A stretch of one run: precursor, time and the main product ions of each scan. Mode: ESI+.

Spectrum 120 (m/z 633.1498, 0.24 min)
mz 52.0117 abund 7
mz 80.9485 abund 50
mz 82.9456 abund 40
mz 104.9927 abund 91
mz 106.8988 abund 9
mz 128.9537 abund 100
mz 186.9957 abund 73
mz 235.9389 abund 9
mz 244.9542 abund 78
mz 246.9512 abund 72
mz 268.9132 abund 10
mz 268.9986 abund 56
mz 292.9600 abund 23
mz 413.7379 abund 11
mz 431.0656 abund 10
mz 462.2416 abund 8
mz 633.1485 abund 33

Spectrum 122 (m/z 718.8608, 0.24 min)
mz 104.9926 abund 100
mz 123.0368 abund 31
mz 128.9537 abund 81
mz 135.0032 abund 97
mz 170.0955 abund 46
mz 244.9545 abund 65
mz 256.1771 abund 42
mz 459.2881 abund 45
mz 525.8721 abund 46
mz 542.1411 abund 38
mz 700.2305 abund 38

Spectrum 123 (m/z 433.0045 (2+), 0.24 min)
mz 80.9485 abund 8
mz 82.9456 abund 4
mz 104.9927 abund 100
mz 128.9536 abund 10
mz 186.9953 abund 59
mz 268.9984 abund 6

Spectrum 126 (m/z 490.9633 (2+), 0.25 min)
mz 80.9486 abund 75
mz 82.9455 abund 10
mz 104.9927 abund 100
mz 128.9536 abund 31
mz 138.9067 abund 4
mz 140.9035 abund 5
mz 162.9511 abund 8
mz 186.9953 abund 74
mz 196.8654 abund 4
mz 198.8625 abund 7
mz 244.9539 abund 38
mz 256.8212 abund 6
mz 268.9984 abund 20

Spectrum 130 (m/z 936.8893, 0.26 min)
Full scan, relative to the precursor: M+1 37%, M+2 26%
mz 66.0340 abund 65
mz 80.9486 abund 86
mz 116.1193 abund 85
mz 234.0581 abund 85
mz 249.2856 abund 84
mz 268.9986 abund 87
mz 517.8159 abund 90
mz 694.8342 abund 100

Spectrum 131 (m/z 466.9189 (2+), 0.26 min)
mz 80.9485 abund 93
mz 104.9927 abund 100
mz 128.9537 abund 22
mz 162.9508 abund 10
mz 186.9953 abund 40
mz 244.9540 abund 56
mz 268.9979 abund 6

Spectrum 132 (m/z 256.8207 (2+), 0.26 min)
mz 80.9485 abund 100
mz 82.9456 abund 34
mz 138.9065 abund 5
mz 140.9035 abund 6

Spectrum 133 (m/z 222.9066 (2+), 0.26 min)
mz 80.9485 abund 100
mz 82.9456 abund 94
mz 104.9927 abund 21
mz 225.0427 abund 14

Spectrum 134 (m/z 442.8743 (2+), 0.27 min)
mz 80.9485 abund 100
mz 104.9927 abund 64
mz 128.9534 abund 14
mz 162.9512 abund 10
mz 186.9955 abund 15
mz 220.9093 abund 19
mz 244.9539 abund 36

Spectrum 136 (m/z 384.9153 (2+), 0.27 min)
mz 80.9485 abund 100
mz 104.9927 abund 87
mz 128.9538 abund 11
mz 162.9507 abund 12
mz 186.9954 abund 21
mz 244.9541 abund 10

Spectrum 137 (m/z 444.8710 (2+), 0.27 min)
mz 80.9485 abund 100
mz 82.9455 abund 55
mz 91.0580 abund 9
mz 96.9222 abund 10
mz 104.9927 abund 90
mz 128.9536 abund 23
mz 162.9506 abund 7
mz 164.9482 abund 4
mz 167.0557 abund 5
mz 186.9948 abund 19
mz 220.9095 abund 8
mz 222.9059 abund 19
mz 244.9539 abund 34
mz 246.9503 abund 17
mz 359.0276 abund 6

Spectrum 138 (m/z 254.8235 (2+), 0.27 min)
mz 80.9485 abund 100
mz 138.9065 abund 9

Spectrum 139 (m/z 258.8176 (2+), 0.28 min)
mz 80.9485 abund 98
mz 82.9455 abund 100
mz 140.9034 abund 11
mz 154.9691 abund 5

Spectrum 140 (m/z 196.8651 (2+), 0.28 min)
mz 80.9485 abund 100

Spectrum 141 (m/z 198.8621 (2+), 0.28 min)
mz 80.9485 abund 100
mz 82.9456 abund 51

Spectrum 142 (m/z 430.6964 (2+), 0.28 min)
mz 80.9485 abund 100
mz 82.9456 abund 18
mz 138.9066 abund 13
mz 140.9039 abund 5
mz 196.8651 abund 18
mz 198.8619 abund 12
mz 254.8240 abund 5
mz 256.8207 abund 10

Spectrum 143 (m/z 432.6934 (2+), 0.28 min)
mz 80.9485 abund 76
mz 82.9456 abund 28
mz 104.9927 abund 100
mz 128.9536 abund 8
mz 138.9064 abund 8
mz 140.9036 abund 8
mz 186.9953 abund 64
mz 196.8649 abund 7
mz 198.8623 abund 16
mz 200.8592 abund 4
mz 256.8203 abund 8
mz 268.9983 abund 6

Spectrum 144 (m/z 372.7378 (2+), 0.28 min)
mz 80.9485 abund 100
mz 82.9456 abund 20
mz 91.0580 abund 7
mz 138.9065 abund 21
mz 140.9033 abund 10
mz 196.8650 abund 14
mz 198.8621 abund 17

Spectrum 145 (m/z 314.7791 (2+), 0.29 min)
mz 80.9485 abund 100
mz 82.9456 abund 23
mz 138.9064 abund 8
mz 198.8621 abund 5

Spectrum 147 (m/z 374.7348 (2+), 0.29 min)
mz 80.9485 abund 100
mz 82.9456 abund 49
mz 128.9537 abund 19
mz 138.9064 abund 16
mz 140.9035 abund 19
mz 196.8657 abund 6
mz 198.8621 abund 23
mz 200.8595 abund 6

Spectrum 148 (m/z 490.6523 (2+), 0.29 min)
mz 80.9485 abund 91
mz 82.9456 abund 14
mz 104.9927 abund 100
mz 128.9536 abund 20
mz 138.9065 abund 11
mz 140.9029 abund 7
mz 162.9510 abund 5
mz 186.9953 abund 67
mz 196.8653 abund 9
mz 198.8622 abund 15
mz 244.9538 abund 41
mz 254.8228 abund 4
mz 256.8205 abund 12
mz 268.9991 abund 17

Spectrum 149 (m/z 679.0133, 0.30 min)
mz 80.9486 abund 49
mz 82.9456 abund 13
mz 104.0164 abund 7
mz 104.9928 abund 77
mz 128.9533 abund 39
mz 138.9058 abund 8
mz 180.1299 abund 7
mz 186.9953 abund 80
mz 191.0397 abund 12
mz 198.8620 abund 10
mz 220.9100 abund 20
mz 222.9071 abund 14
mz 244.9545 abund 28
mz 268.9150 abund 11
mz 268.9978 abund 100
mz 305.1872 abund 9
mz 447.7922 abund 9
mz 513.9699 abund 8
mz 664.8473 abund 9

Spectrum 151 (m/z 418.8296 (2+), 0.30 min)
mz 80.9485 abund 100
mz 104.9927 abund 30
mz 128.9535 abund 6
mz 138.9063 abund 7
mz 162.9508 abund 5
mz 186.9951 abund 5
mz 196.8654 abund 7
mz 220.9094 abund 25
mz 244.9540 abund 10

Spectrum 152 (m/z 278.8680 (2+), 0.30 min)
mz 80.9486 abund 100
mz 104.9928 abund 11

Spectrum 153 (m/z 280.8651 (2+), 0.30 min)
mz 80.9485 abund 100
mz 82.9456 abund 49
mz 104.9928 abund 18

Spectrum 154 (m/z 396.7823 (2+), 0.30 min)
mz 80.9485 abund 100
mz 82.9455 abund 25
mz 104.9928 abund 12
mz 138.9063 abund 9
mz 140.9039 abund 5
mz 196.8652 abund 8
mz 198.8619 abund 10
mz 220.9097 abund 15
mz 222.9073 abund 8

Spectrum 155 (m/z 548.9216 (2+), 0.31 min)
mz 80.9485 abund 85
mz 82.9455 abund 5
mz 104.9928 abund 100
mz 128.9536 abund 38
mz 162.9504 abund 11
mz 186.9952 abund 70
mz 196.8654 abund 6
mz 198.8625 abund 6
mz 220.9091 abund 5
mz 244.9540 abund 83
mz 256.8205 abund 5
mz 268.9982 abund 21

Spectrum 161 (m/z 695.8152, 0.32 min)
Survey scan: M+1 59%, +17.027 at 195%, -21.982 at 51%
mz 80.9484 abund 75
mz 92.9186 abund 41
mz 104.9929 abund 100
mz 171.0025 abund 43
mz 244.9535 abund 95
mz 255.7889 abund 57
mz 301.0189 abund 54
mz 446.4283 abund 48
mz 685.3441 abund 52

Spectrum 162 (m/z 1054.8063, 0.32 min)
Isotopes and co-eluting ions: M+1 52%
mz 80.9485 abund 38
mz 222.9354 abund 40
mz 244.9536 abund 100
mz 365.8412 abund 33
mz 398.8167 abund 39
mz 450.5001 abund 33
mz 551.3215 abund 35
mz 611.7004 abund 35
mz 613.7274 abund 40

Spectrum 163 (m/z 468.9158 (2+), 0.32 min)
mz 80.9485 abund 46
mz 82.9456 abund 42
mz 104.9927 abund 100
mz 128.9536 abund 38
mz 162.9509 abund 6
mz 186.9953 abund 41
mz 222.9071 abund 6
mz 244.9538 abund 25
mz 246.9506 abund 23
mz 268.9984 abund 6

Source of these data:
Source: Homo sapiens
Instrument: Thermo Scientific Q Exactive Orbitrap
Clinical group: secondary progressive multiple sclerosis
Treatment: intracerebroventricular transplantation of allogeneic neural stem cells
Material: cerebrospinal fluid
Time: 1 month after transplantation
Method: lipidomics positive mode
Sample: time group: FU1
Project: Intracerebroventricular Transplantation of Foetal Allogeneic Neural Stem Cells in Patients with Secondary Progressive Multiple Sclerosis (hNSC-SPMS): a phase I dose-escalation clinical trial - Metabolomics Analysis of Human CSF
